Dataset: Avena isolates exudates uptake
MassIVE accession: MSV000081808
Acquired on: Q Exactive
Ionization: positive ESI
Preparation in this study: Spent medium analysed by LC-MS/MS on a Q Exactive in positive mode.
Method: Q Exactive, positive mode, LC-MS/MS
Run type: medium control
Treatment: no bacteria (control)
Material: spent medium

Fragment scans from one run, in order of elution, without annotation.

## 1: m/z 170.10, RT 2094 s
strong (>30%): 72.045 89.072 170.097
medium (5-30%): 83.087
weak (<5%): 154.025

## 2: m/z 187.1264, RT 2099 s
strong (>30%): 88.022 163.019 187.127
medium (5-30%): 83.086 181.029
weak (<5%): 128.954 130.939 142.069 142.972 182.032

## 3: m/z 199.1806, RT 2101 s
strong (>30%): 74.097 100.076 199.181
medium (5-30%): 69.071 111.118 175.985
weak (<5%): 60.082 83.086 95.061 154.134

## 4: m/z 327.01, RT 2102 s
strong (>30%): 98.985 174.993
medium (5-30%): 251.001

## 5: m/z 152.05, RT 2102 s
strong (>30%): 152.048
medium (5-30%): 58.066 59.074
weak (<5%): 86.999

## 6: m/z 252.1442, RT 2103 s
strong (>30%): 98.985 104.108 252.145
weak (<5%): 132.102 181.055 212.842

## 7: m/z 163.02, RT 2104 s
strong (>30%): 163.019
medium (5-30%): 105.034 121.008 139.019
weak (<5%): 69.956 72.045 78.953 86.054 107.049

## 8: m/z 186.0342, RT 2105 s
strong (>30%): 88.022 163.019 181.029
weak (<5%): 83.087 128.954 164.022 182.033

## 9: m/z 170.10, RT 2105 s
strong (>30%): 72.045 89.072 170.097
weak (<5%): 83.086 114.962

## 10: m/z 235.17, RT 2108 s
strong (>30%): 235.170
medium (5-30%): 112.074 128.954 144.994
weak (<5%): 63.070 90.924 179.107

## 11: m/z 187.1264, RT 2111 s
strong (>30%): 88.022 163.019 187.127
medium (5-30%): 83.086 181.029
weak (<5%): 105.049 128.954 130.939 164.022 182.033

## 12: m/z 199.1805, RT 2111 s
strong (>30%): 74.097 100.077 199.181
medium (5-30%): 69.071 111.118 175.986
weak (<5%): 83.087 95.061 154.134 181.889

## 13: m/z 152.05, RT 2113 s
strong (>30%): 152.048
medium (5-30%): 58.066 59.074
weak (<5%): 55.024 121.961

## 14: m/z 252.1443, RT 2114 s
strong (>30%): 98.985 104.108 252.145
medium (5-30%): 132.102
weak (<5%): 105.077

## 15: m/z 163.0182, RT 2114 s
strong (>30%): 163.019
medium (5-30%): 105.034 139.019
weak (<5%): 69.025 94.122 128.008

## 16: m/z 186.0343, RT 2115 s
strong (>30%): 88.022 163.019 181.029
weak (<5%): 83.086 121.008 139.019 145.009 164.023

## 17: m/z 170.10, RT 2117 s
strong (>30%): 72.045 89.072 170.097
weak (<5%): 83.087 106.008

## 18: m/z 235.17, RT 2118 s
strong (>30%): 235.170
medium (5-30%): 128.954 144.993
weak (<5%): 57.071 80.891 112.074 172.175 178.847 179.107 184.777

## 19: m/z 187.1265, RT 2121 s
strong (>30%): 88.022 163.019 181.030 187.127
medium (5-30%): 83.087 164.022
weak (<5%): 64.943 76.898 142.069 182.033

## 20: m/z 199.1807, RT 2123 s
strong (>30%): 74.097 100.077 199.181
medium (5-30%): 69.071 111.117 175.986
weak (<5%): 72.046 95.061 154.134

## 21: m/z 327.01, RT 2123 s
strong (>30%): 98.985 174.993
medium (5-30%): 251.001
weak (<5%): 116.996 183.915 212.836 312.235

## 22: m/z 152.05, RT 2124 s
strong (>30%): 152.048
medium (5-30%): 58.066 59.074
weak (<5%): 93.071

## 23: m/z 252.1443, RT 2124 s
strong (>30%): 98.985 104.108 252.145
weak (<5%): 69.035 132.103

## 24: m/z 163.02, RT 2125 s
strong (>30%): 163.019
medium (5-30%): 105.034 139.019
weak (<5%): 82.918 114.032

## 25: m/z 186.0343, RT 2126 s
strong (>30%): 88.022 163.019 181.029
weak (<5%): 128.955 139.019 182.033

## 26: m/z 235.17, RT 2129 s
strong (>30%): 235.170
medium (5-30%): 128.954 144.993
weak (<5%): 70.042 179.108

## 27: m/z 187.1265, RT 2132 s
strong (>30%): 88.022 163.019 187.127
medium (5-30%): 83.087 181.029
weak (<5%): 130.939 142.069 164.022 182.032 183.035

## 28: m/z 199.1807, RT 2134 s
strong (>30%): 74.097 199.182
medium (5-30%): 69.071 100.076 111.118
weak (<5%): 175.986

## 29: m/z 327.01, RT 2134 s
strong (>30%): 98.985 174.992
medium (5-30%): 251.000
weak (<5%): 95.873

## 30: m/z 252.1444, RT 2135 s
strong (>30%): 98.985 104.108 252.145
medium (5-30%): 132.102
weak (<5%): 58.954 59.936 87.022 142.068

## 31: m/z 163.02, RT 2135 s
strong (>30%): 105.034 163.019
medium (5-30%): 121.009 139.018 154.930
weak (<5%): 69.017

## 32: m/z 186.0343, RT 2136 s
strong (>30%): 88.022 163.019 181.029
weak (<5%): 83.086 121.008 130.939 142.069 164.022

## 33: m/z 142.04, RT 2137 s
strong (>30%): 119.020
medium (5-30%): 58.901 60.046 63.994 85.082 94.078 101.009 137.030

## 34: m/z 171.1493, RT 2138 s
strong (>30%): 72.045 89.072 171.150
medium (5-30%): 83.086
weak (<5%): 114.962

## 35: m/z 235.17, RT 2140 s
strong (>30%): 235.170
medium (5-30%): 128.954 144.994
weak (<5%): 75.895 101.948 111.960 112.074 128.868 134.150 179.107

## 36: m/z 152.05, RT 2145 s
strong (>30%): 152.048
medium (5-30%): 58.066 59.074
weak (<5%): 54.969 129.047 130.950 136.855

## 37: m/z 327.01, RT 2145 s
strong (>30%): 98.985 174.993
medium (5-30%): 251.002
weak (<5%): 52.944 64.956 86.022 281.798

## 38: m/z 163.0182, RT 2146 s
strong (>30%): 105.034 163.019
medium (5-30%): 121.009 139.019
weak (<5%): 113.943 143.992

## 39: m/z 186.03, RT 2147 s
strong (>30%): 88.022 163.019 181.029
weak (<5%): 55.071 68.016 83.086 121.008 133.941

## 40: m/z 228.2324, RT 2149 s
strong (>30%): 228.233
medium (5-30%): 53.210 55.055 66.330 83.086 125.373 129.625 136.800 139.499 211.428

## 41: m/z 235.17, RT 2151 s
strong (>30%): 235.170
medium (5-30%): 128.954 144.994 179.107
weak (<5%): 57.071 111.014 212.849

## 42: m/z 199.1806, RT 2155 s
strong (>30%): 74.097 199.182
medium (5-30%): 69.071 100.076 111.117 175.986
weak (<5%): 72.045 154.134 157.976 177.007

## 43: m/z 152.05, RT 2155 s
strong (>30%): 152.048
medium (5-30%): 58.066 59.074
weak (<5%): 75.025 107.939

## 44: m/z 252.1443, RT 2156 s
strong (>30%): 98.985 104.108 252.145
weak (<5%): 69.992 88.089 119.067 132.102 241.022

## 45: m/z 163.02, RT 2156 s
strong (>30%): 163.019
medium (5-30%): 105.034
weak (<5%): 66.945 89.061 136.950

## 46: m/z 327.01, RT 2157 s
strong (>30%): 98.985 174.993
medium (5-30%): 251.001
weak (<5%): 66.945 93.014

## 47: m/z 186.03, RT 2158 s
strong (>30%): 88.022 163.019 181.029
weak (<5%): 83.086 130.939 137.952 182.033

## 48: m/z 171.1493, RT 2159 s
strong (>30%): 89.072 171.150
medium (5-30%): 72.045 83.086
weak (<5%): 90.075

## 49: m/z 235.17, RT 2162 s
strong (>30%): 235.170
medium (5-30%): 128.954 144.993
weak (<5%): 62.924 179.107 220.837

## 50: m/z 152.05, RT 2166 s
strong (>30%): 152.048
medium (5-30%): 58.066 59.074
weak (<5%): 95.050 107.086

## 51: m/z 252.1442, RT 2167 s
strong (>30%): 98.985 104.108 252.145
medium (5-30%): 132.102

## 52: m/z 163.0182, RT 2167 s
strong (>30%): 163.019
medium (5-30%): 105.034 139.019
weak (<5%): 70.038 121.008

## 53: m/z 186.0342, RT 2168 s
strong (>30%): 88.022 163.019 181.029
weak (<5%): 83.086 121.009 128.955 130.939 139.018 158.133 164.022

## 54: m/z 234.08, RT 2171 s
strong (>30%): 128.954 144.994 234.077
medium (5-30%): 88.022 112.074 205.124
weak (<5%): 61.010

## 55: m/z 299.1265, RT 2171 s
strong (>30%): 130.939 187.002
medium (5-30%): 76.055 153.014 196.769 243.065
weak (<5%): 74.912

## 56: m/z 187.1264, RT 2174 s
strong (>30%): 88.022 181.030 187.127
medium (5-30%): 83.086 130.939 163.019
weak (<5%): 105.049 127.957 164.023 182.032

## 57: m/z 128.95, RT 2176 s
strong (>30%): 55.055 62.983
medium (5-30%): 55.911 70.038 98.069 101.061 118.148

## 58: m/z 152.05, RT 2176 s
strong (>30%): 152.048
medium (5-30%): 58.066 59.074
weak (<5%): 50.010 70.037 79.096 124.020

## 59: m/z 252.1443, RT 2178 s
strong (>30%): 98.985 104.108 252.145
medium (5-30%): 132.102
weak (<5%): 77.076 197.203

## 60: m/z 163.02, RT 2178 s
strong (>30%): 163.019
medium (5-30%): 105.034 139.019
weak (<5%): 78.942 83.049 94.885 121.009

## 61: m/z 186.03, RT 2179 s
strong (>30%): 88.022 163.019 181.029
medium (5-30%): 130.939
weak (<5%): 68.880 83.086 109.034 116.135 128.954 132.037

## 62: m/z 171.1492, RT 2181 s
strong (>30%): 72.045 89.072 171.150
medium (5-30%): 83.086
weak (<5%): 90.075

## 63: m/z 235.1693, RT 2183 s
strong (>30%): 235.170
medium (5-30%): 53.008 94.084 106.951 113.933 128.954 144.993 179.108 212.851

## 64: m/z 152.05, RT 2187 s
strong (>30%): 152.048
medium (5-30%): 58.066 59.074
weak (<5%): 93.071

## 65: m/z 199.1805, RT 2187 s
strong (>30%): 74.097 199.181
medium (5-30%): 69.071 100.076 111.118 175.986
weak (<5%): 83.087 95.061 121.860 154.134

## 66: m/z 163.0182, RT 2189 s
strong (>30%): 105.034 163.019
medium (5-30%): 139.019
weak (<5%): 51.022

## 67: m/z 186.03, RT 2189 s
strong (>30%): 88.022 163.019 181.029
weak (<5%): 83.086 115.904 130.939 180.917

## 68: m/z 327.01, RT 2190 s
strong (>30%): 98.985 174.993
medium (5-30%): 251.001
weak (<5%): 108.104 172.213 177.963

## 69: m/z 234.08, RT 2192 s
strong (>30%): 144.993 234.078
medium (5-30%): 88.022 112.074 128.954
weak (<5%): 197.010 208.984

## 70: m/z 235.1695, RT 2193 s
strong (>30%): 235.170
medium (5-30%): 57.071 128.954 131.010 144.994 156.014 179.107 212.830
weak (<5%): 65.905 96.955

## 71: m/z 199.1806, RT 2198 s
strong (>30%): 69.071 74.097 100.076 111.117 199.182
weak (<5%): 99.938 154.134

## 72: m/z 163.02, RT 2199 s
strong (>30%): 163.019
medium (5-30%): 105.034 139.019
weak (<5%): 94.868 140.954

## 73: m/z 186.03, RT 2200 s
strong (>30%): 88.022 163.019 181.029
weak (<5%): 57.071 80.043 83.086 105.049 130.939 179.792

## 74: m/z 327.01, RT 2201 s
strong (>30%): 98.985 174.993
medium (5-30%): 251.001
weak (<5%): 70.026 162.125 322.070

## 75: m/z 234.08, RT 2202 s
strong (>30%): 144.994 234.077
medium (5-30%): 58.986 84.064 88.023 103.999 112.074 120.001 128.954 179.201

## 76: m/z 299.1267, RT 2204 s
strong (>30%): 130.939 187.002
medium (5-30%): 152.022 243.065
weak (<5%): 63.987 192.878

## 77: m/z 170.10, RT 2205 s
strong (>30%): 89.072 170.097
medium (5-30%): 72.045
weak (<5%): 92.050 93.058

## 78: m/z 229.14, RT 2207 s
strong (>30%): 55.055 83.087 101.060 129.055

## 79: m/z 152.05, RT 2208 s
strong (>30%): 152.048
medium (5-30%): 58.066 59.074

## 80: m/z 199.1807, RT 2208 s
strong (>30%): 74.097 199.181
medium (5-30%): 69.071 100.076 111.118
weak (<5%): 72.046 83.087 95.061 138.911 175.986

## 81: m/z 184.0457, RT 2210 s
strong (>30%): 88.022 163.019 181.029
medium (5-30%): 83.086 130.939

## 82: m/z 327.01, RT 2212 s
strong (>30%): 98.985 174.993
medium (5-30%): 251.001 298.915 306.040
weak (<5%): 219.074

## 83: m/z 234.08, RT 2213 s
strong (>30%): 144.993 234.077
medium (5-30%): 88.022 112.073 128.955 136.130 179.107 212.841

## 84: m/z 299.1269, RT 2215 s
strong (>30%): 130.939 187.002
medium (5-30%): 106.960 153.014 159.810 243.064
weak (<5%): 57.071 214.120

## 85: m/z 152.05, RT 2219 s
strong (>30%): 152.048
medium (5-30%): 58.066 59.074
weak (<5%): 96.128 105.096

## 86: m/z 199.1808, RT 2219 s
strong (>30%): 74.097 199.182
medium (5-30%): 69.071 100.077 111.117
weak (<5%): 57.071 71.050

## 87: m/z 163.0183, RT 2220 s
strong (>30%): 163.019
medium (5-30%): 105.034 139.019
weak (<5%): 82.984 116.982

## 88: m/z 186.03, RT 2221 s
strong (>30%): 88.022 163.019 181.029
medium (5-30%): 83.086 130.940 173.997

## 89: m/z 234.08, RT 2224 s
strong (>30%): 144.994 234.078
medium (5-30%): 67.891 88.022 112.074 128.954 164.087 194.126 221.157

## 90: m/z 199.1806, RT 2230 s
strong (>30%): 74.097 100.077 199.181
medium (5-30%): 69.071 111.117
weak (<5%): 60.082 70.034 95.062 142.876

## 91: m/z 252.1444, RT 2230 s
strong (>30%): 98.985 104.108 252.145
weak (<5%): 76.015

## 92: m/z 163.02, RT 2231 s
strong (>30%): 163.019
medium (5-30%): 105.034 139.019
weak (<5%): 83.060

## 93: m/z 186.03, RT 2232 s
strong (>30%): 88.022 163.019 181.029
medium (5-30%): 126.170 130.939 152.008
weak (<5%): 61.950

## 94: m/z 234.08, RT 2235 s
strong (>30%): 144.993 234.077
medium (5-30%): 88.022 112.074 128.954 149.947

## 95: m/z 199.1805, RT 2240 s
strong (>30%): 74.097 100.076 199.181
medium (5-30%): 69.071 95.061 111.117
weak (<5%): 122.013 154.136

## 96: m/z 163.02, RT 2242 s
strong (>30%): 163.019
medium (5-30%): 105.034 139.018
weak (<5%): 117.071

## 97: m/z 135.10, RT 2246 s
strong (>30%): 51.518 53.413 83.540 88.387

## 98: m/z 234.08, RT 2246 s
strong (>30%): 128.954 144.993 234.077
medium (5-30%): 83.072 88.023 94.894 97.064 112.074 168.865

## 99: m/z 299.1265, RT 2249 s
strong (>30%): 130.939 187.002
medium (5-30%): 201.842 220.117 232.968 243.064

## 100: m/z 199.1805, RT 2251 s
strong (>30%): 74.097 111.117 199.181
medium (5-30%): 69.071 100.076
weak (<5%): 83.086 84.987 95.061

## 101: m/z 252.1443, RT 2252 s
strong (>30%): 98.985 104.108 252.144
medium (5-30%): 132.102
weak (<5%): 72.905

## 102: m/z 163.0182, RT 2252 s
strong (>30%): 163.019
medium (5-30%): 105.034 121.008 139.019
weak (<5%): 91.945 139.837

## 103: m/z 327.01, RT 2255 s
strong (>30%): 98.985 174.992
medium (5-30%): 251.000
weak (<5%): 64.996 76.927

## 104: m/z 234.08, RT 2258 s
strong (>30%): 144.994 234.077
medium (5-30%): 79.923 88.022 112.074 128.954 137.894

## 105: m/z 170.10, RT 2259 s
strong (>30%): 89.072 170.097
medium (5-30%): 72.045
weak (<5%): 114.962

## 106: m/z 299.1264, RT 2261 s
strong (>30%): 130.939 187.002
medium (5-30%): 137.124 153.013 243.064
weak (<5%): 74.039

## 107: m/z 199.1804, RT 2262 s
strong (>30%): 69.071 74.097 100.076 111.117 199.181
weak (<5%): 95.061 154.134 170.168

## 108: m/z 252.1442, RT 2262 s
strong (>30%): 98.985 252.144
medium (5-30%): 104.108
weak (<5%): 62.998 70.027 246.118

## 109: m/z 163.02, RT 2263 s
strong (>30%): 163.019
medium (5-30%): 105.034 139.018
weak (<5%): 71.952

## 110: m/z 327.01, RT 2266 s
strong (>30%): 98.985 174.993
medium (5-30%): 251.001
weak (<5%): 251.196

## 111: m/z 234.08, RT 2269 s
strong (>30%): 144.994 234.077
medium (5-30%): 57.071 112.074 128.954 143.006 179.107

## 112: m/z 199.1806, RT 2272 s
strong (>30%): 74.097 100.076 111.117 199.182
medium (5-30%): 69.071
weak (<5%): 71.886 158.153

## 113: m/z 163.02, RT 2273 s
strong (>30%): 163.019
medium (5-30%): 105.034 121.008 139.019
weak (<5%): 54.953 66.901 76.023 88.099

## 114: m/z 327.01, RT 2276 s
strong (>30%): 98.985 174.993
medium (5-30%): 116.865 144.847 231.117 251.001
weak (<5%): 183.140

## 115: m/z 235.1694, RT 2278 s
strong (>30%): 235.170
medium (5-30%): 128.954 179.108
weak (<5%): 95.889

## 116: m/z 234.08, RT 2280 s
strong (>30%): 144.993 234.077
medium (5-30%): 112.074 128.954 179.106

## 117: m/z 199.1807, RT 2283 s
strong (>30%): 74.097 199.181
medium (5-30%): 69.071 100.077 111.118
weak (<5%): 57.939 71.050 88.942 95.061 104.981

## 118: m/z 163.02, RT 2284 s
strong (>30%): 163.019
medium (5-30%): 105.034 139.019
weak (<5%): 155.943
